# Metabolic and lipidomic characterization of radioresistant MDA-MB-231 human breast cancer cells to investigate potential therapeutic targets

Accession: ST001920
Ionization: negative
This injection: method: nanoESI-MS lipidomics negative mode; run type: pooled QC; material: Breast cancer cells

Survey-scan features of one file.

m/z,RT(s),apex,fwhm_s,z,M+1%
550.8,3,3.5e3,4,-,-
844.6,3,3.2e3,3,-,-
599.5,3,2.9e3,3,-,-
621.1,3,2.9e3,5,-,-
1078.4,3,2.9e3,1,-,-
539.9,3,4.7e3,2,-,-
1038.2,3,3.5e3,8,-,-
605.0,3,3.0e3,8,-,-
1036.5,3,2.8e3,1,-,-
617.5,3,2.8e3,1,-,-
556.7,3,5.0e3,3,-,-
1068.8,3,4.0e3,6,1,87
804.6,3,3.2e3,8,-,-
1029.0,3,2.8e3,2,-,-
792.6,3,2.8e3,3,-,-
631.7,3,3.0e3,1,-,-
1039.6,3,3.6e3,12,-,-
1089.7,3,2.9e3,4,-,-
567.8,3,6.3e3,3,-,-
558.4,3,6.1e3,5,-,-
592.1,3,6.0e3,9,-,-
615.7,3,5.5e3,3,-,-
791.5,3,3.7e3,3,-,-
833.1,3,3.6e3,5,-,-
764.5,3,3.4e3,4,-,-
1061.3,3,3.4e3,4,-,-
783.2,3,3.3e3,3,-,-
626.3,3,3.1e3,1,-,-
766.5,3,3.0e3,6,-,-
749.8,3,2.9e3,1,-,-
776.3,3,2.8e3,2,-,-
609.9,4,6.4e3,2,-,-
595.3,4,5.6e3,1,-,-
835.7,4,4.2e3,1,-,-
511.5,4,4.1e3,2,-,-
549.1,4,3.9e3,4,-,-
746.5,4,3.9e3,5,-,-
766.5,4,3.3e3,3,-,-
719.7,4,3.1e3,4,-,-
532.8,4,2.9e3,2,-,-
